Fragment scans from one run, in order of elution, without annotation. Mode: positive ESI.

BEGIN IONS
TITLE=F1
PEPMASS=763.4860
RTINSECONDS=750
201.1225 123
206.1357 125
237.1378 65
276.0653 73
624.5040 141
643.4795 63
682.3013 86
727.4358 128
729.5045 102
763.4809 999
END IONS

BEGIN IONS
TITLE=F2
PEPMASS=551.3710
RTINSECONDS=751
211.0957 999
267.1216 331
341.3093 256
END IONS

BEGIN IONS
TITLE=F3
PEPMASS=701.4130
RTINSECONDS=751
257.1482 24
271.1347 16
323.7289 27
347.2699 19
409.2134 17
541.3380 28
541.3586 29
558.1821 63
585.8720 37
701.4226 999
END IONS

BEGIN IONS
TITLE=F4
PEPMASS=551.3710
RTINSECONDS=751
211.0950 999
267.1193 328
341.3045 191
END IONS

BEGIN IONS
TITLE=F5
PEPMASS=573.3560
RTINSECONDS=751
81.0703 218
233.0787 999
289.1012 737
289.1133 217
322.0416 207
445.3495 289
516.9370 189
529.4266 195
537.3497 201
545.3624 195
END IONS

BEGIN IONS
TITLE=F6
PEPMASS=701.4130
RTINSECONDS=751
269.2523 936
305.2426 624
347.1830 656
457.2375 905
487.3497 796
527.3354 999
586.4100 562
641.5004 671
666.4838 640
667.4724 656
END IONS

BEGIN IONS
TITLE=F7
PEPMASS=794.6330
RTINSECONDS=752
121.0667 467
151.0903 435
224.0684 516
444.3476 403
595.0157 516
620.6758 451
691.5551 999
732.6596 484
737.4269 725
753.6618 516
END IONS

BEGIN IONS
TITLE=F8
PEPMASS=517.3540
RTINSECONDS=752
105.0362 301
105.0703 258
217.1563 583
217.1672 999
272.1774 526
401.3777 290
411.2938 226
454.3802 226
463.4348 301
473.0748 226
END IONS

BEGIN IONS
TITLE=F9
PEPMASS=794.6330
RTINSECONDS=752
240.1437 685
399.3078 999
483.3312 799
496.3308 856
523.9764 685
537.2814 856
538.0657 685
732.4574 799
749.5272 713
776.6117 885
END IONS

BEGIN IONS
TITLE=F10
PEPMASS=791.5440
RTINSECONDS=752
131.0749 479
182.1277 287
388.1726 301
575.4623 397
589.3701 342
733.5600 999
745.5672 328
747.8121 287
758.4911 356
774.5472 301
END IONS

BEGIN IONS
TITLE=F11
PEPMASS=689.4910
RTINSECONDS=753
179.1495 144
451.3806 86
484.3798 73
549.4886 183
573.3804 186
590.5090 81
617.3783 81
652.9307 95
654.4786 134
689.4983 999
END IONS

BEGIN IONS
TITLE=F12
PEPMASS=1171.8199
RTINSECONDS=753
371.9680 403
473.3582 385
559.3087 859
571.3280 596
618.3917 456
745.7365 438
809.0398 999
836.4260 368
921.8922 420
1143.7654 473
END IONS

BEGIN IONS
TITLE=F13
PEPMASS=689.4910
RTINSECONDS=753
171.1056 168
233.1893 168
240.2416 110
377.3474 146
470.3540 132
573.3892 259
574.3813 110
661.4221 129
671.5358 143
689.4929 999
END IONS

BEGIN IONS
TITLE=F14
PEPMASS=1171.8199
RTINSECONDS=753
433.3691 179
673.3008 255
700.0263 323
740.4773 187
803.3170 255
993.2834 196
1099.7820 179
1125.6669 306
1126.2080 204
1171.8358 999
END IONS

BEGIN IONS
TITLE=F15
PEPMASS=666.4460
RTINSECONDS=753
101.0636 922
131.0710 634
165.0603 557
199.1424 749
291.2225 999
447.2994 692
484.4192 538
511.3955 788
558.1984 615
631.4526 615
END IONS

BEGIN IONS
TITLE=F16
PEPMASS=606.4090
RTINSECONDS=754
181.1233 180
232.9098 291
245.1494 415
273.1965 186
322.0545 198
438.2465 378
549.4142 204
565.3324 190
590.6978 285
606.4055 999
END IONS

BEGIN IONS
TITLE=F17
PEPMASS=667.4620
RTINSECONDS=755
153.1300 371
185.1160 549
241.1413 304
259.1512 238
407.3985 258
411.2526 999
495.8858 179
633.3961 192
638.7651 251
661.5123 179
END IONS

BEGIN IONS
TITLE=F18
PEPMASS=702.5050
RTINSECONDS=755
241.1404 254
255.1542 236
411.2353 871
412.2491 241
429.2473 999
483.3702 466
498.3914 248
667.4680 586
667.4969 448
668.4766 365
END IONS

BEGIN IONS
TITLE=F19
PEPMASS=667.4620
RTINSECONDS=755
171.1034 627
199.1362 423
235.1421 423
411.2419 912
416.7270 999
459.1601 402
466.3575 467
497.3759 423
548.6221 586
632.4357 423
END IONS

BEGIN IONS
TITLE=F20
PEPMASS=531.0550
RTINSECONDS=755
81.0734 533
194.0798 533
248.2198 555
260.1369 533
265.1809 622
313.1664 666
383.2155 533
433.7017 844
487.4354 622
491.3036 999
END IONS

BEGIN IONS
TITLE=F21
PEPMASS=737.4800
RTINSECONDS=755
280.2372 523
283.2607 174
356.3205 999
467.3503 230
569.2027 174
662.3717 436
671.4099 198
675.1198 214
691.8723 269
695.8848 365
END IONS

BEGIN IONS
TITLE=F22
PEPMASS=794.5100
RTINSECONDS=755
95.0865 82
248.2481 74
299.1872 97
331.2580 76
478.4752 74
613.4761 85
731.4526 68
736.4944 65
776.5394 65
794.5103 999
END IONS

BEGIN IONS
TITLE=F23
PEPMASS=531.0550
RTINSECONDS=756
205.0163 714
269.1945 469
271.0940 999
292.2028 490
431.3556 571
447.3057 530
447.3951 612
474.3021 490
493.3311 490
514.4263 490
END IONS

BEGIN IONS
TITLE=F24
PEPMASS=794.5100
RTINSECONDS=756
345.1081 141
561.6570 80
562.3608 59
563.4586 61
620.2532 63
684.3917 57
738.4197 65
760.4674 78
765.3276 92
794.5212 999
END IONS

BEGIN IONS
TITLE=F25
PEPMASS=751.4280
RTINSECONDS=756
215.1155 198
295.1631 269
597.5323 262
625.5648 227
648.4837 191
650.4432 184
664.4327 184
710.4308 234
717.9834 227
751.4185 999
END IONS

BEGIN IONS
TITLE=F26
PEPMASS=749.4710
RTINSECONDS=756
255.1384 66
444.3232 41
494.3755 49
607.3343 44
631.4834 134
632.5115 56
644.5093 47
689.5129 50
732.9429 62
749.4821 999
END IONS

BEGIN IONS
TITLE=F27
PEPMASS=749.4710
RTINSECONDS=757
81.0735 98
236.1423 80
246.0494 65
561.0623 65
575.9852 69
595.3105 120
606.3739 94
713.4030 82
734.1901 127
749.4684 999
END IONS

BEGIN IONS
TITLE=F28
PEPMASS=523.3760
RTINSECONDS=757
89.0632 622
155.1257 466
183.0922 999
201.0961 577
229.0533 444
268.2008 466
275.0911 511
319.2245 799
335.3706 533
487.4138 999
END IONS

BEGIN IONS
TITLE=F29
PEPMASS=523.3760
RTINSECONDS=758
95.0858 297
171.0583 333
184.1374 583
210.1561 285
223.1739 392
225.0679 999
262.9539 274
341.3077 357
375.0601 274
403.2220 523
END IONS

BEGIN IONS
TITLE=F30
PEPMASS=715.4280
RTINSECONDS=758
119.0138 22
133.0948 21
191.1849 19
334.2434 16
614.4791 22
635.0707 19
658.5053 18
671.4608 27
703.2107 21
715.4339 999
END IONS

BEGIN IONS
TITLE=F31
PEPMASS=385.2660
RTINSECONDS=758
79.0589 464
94.0424 553
132.0902 464
216.1051 838
217.1076 714
222.1352 571
284.9857 500
312.1714 838
350.3402 482
368.2928 999
END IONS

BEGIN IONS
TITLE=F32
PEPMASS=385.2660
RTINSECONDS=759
80.0219 479
135.1196 500
173.0963 559
194.1428 999
239.1274 520
249.0446 579
301.0277 479
322.2495 719
325.9911 599
370.1944 520
END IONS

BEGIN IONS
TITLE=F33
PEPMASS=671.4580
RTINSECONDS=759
99.0852 285
213.1148 342
347.0826 480
369.1938 999
387.1997 490
388.2002 266
431.1739 366
511.4198 414
649.4138 333
653.4633 580
END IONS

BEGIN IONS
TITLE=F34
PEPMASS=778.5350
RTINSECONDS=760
101.0631 103
203.0672 92
512.8484 107
547.4660 184
695.1137 147
696.9615 96
705.3849 100
733.5093 96
735.5148 129
778.5253 999
END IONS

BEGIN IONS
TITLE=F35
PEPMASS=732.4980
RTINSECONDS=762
165.0932 55
264.1656 40
300.1964 39
401.2982 51
442.1827 40
528.9692 44
542.7764 52
544.4014 79
577.9849 55
732.4965 999
END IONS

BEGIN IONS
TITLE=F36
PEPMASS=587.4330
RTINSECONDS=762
247.0804 395
247.0886 999
265.1429 404
269.2556 516
333.2156 432
375.3376 460
384.2474 488
393.1594 376
443.3910 446
473.3370 641
END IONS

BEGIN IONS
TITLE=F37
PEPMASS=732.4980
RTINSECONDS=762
175.1435 39
191.1369 110
210.1882 46
249.1599 45
421.3182 39
601.4636 43
616.4119 39
671.4784 66
714.5936 61
732.4995 999
END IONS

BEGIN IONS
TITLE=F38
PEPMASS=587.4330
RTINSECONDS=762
247.0993 152
248.9671 53
254.1446 55
314.2206 53
327.2581 57
459.3277 82
515.4095 53
528.3744 55
551.4169 53
587.4373 999
END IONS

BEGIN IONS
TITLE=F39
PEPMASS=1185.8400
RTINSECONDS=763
433.2235 712
604.4617 999
821.0787 260
861.5321 274
884.5887 301
886.8256 274
1022.9790 260
1047.1436 274
END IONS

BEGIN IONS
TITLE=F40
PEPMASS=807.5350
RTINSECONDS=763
372.1217 790
431.0886 581
515.3453 930
559.4160 581
677.4009 581
721.3613 650
723.9850 558
764.0039 650
767.5045 999
792.1085 511
END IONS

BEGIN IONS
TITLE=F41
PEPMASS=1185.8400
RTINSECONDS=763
604.4551 312
728.6002 160
787.4448 167
957.4084 395
1013.1782 160
1032.7468 152
1084.9694 228
1085.8960 198
1102.6611 160
1185.8317 999
END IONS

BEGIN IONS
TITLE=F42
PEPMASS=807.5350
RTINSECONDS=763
273.1506 622
345.2856 644
353.2128 644
369.2394 577
433.2393 688
547.1761 977
549.3816 999
611.3123 688
689.2390 799
766.9628 733
END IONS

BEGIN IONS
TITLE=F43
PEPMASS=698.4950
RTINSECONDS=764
198.1554 396
227.1283 397
227.1423 684
241.1439 423
371.2450 360
414.2458 999
442.2715 558
443.2953 549
483.3598 369
510.4245 441
END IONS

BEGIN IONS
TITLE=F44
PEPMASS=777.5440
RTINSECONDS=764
131.1043 69
344.2155 62
397.0379 135
445.1133 64
491.0808 76
503.1060 69
608.4481 103
676.3839 64
697.5450 99
777.5486 999
END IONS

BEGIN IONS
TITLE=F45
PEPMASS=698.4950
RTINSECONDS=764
171.1049 471
213.0183 270
255.1657 338
382.2393 393
414.2525 393
425.2560 999
443.2690 283
483.3829 369
681.5008 529
681.5258 313
END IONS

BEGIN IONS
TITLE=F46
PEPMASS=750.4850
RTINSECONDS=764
151.1011 65
255.1655 57
388.0389 41
415.2709 35
420.3143 35
557.9402 42
604.4692 37
709.9883 44
716.9818 35
750.4832 999
END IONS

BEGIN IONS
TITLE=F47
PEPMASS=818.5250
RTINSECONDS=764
221.1393 49
243.9458 47
261.1400 31
506.3366 32
598.1398 31
674.5133 50
769.6335 41
773.5483 32
790.0193 34
818.5244 999
END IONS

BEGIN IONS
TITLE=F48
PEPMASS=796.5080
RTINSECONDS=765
390.2234 24
571.2938 25
613.8650 47
623.4836 35
699.6866 36
714.9915 46
756.4535 28
765.0397 42
777.6191 34
796.5157 999
END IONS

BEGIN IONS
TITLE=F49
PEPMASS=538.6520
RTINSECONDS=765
99.1208 505
213.1167 350
247.2482 360
327.1960 443
403.0013 505
425.3896 350
453.2447 330
498.2982 999
503.4410 649
538.6480 544
END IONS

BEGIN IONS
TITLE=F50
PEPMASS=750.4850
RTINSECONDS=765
105.0370 46
131.1047 42
181.0570 48
231.1360 55
273.1494 38
346.2015 49
379.2120 45
688.3652 46
705.5383 80
750.4883 999
END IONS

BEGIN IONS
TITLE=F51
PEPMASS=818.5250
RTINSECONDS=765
133.0869 46
295.2323 44
313.2760 30
525.1526 24
535.4149 35
616.2798 24
618.3929 28
667.5070 60
672.3908 44
818.5287 999
END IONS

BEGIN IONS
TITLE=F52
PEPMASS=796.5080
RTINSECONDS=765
107.9702 23
118.0943 19
203.1513 16
227.1278 15
592.3260 21
631.2527 17
753.9819 18
779.5438 25
779.6241 32
796.5130 999
END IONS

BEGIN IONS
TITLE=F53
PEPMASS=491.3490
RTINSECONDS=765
112.0466 847
123.1165 666
185.0292 787
238.1577 908
263.2653 908
303.2375 757
387.2032 726
413.3280 726
432.3588 938
473.3938 999
END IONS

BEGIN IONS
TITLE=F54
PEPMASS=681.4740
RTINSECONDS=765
170.1242 410
215.1528 378
378.3878 999
447.3027 326
511.3899 442
529.4099 305
543.5001 294
558.4617 294
615.3961 294
645.4598 294
END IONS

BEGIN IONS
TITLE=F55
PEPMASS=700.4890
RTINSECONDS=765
117.0947 363
131.0751 484
171.1046 999
297.2097 464
399.2105 950
509.3773 394
510.3885 404
523.3948 505
666.4971 474
700.4793 683
END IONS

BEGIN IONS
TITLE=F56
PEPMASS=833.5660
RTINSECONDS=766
245.1559 353
273.1790 353
356.0817 841
357.0614 512
416.0547 548
429.0993 475
431.0849 999
446.8341 439
464.3550 390
765.5344 365
END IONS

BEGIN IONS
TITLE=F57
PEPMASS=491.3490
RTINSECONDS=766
165.1197 287
165.1330 425
189.1670 298
203.1534 478
224.2205 723
402.4868 393
413.3199 288
413.3411 999
424.2397 383
451.3142 500
END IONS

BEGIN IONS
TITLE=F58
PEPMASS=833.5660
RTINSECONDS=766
281.0641 78
282.0425 130
295.1537 81
355.0800 236
357.0809 120
533.3403 73
579.1269 78
589.9172 128
615.2249 89
833.5774 999
END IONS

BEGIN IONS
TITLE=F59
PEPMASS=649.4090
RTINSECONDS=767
108.0919 473
243.1879 999
326.3282 701
352.0294 666
365.1982 666
494.3230 525
533.5497 543
592.4668 578
613.4932 491
613.5295 683
END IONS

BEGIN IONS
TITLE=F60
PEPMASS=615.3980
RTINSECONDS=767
137.1017 555
157.0815 666
313.1978 644
319.2142 622
383.3177 866
417.2397 622
425.3778 555
521.2765 999
553.4967 600
587.2417 755
END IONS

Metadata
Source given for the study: cover crops
Preparation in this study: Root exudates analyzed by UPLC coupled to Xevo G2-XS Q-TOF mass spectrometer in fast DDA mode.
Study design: Root exudates of about 19 cover crop species were profiled by untapped LC-MS/MS in data-dependent acquisition mode. Each species has about three replicates, alongside pooled QC and blank samples. The design supports comparing exudate profiles between species.
This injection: material: root exudate
Study: CoverCrop RootExudates LCMS/MS DDA
Keywords: cover crops
Repository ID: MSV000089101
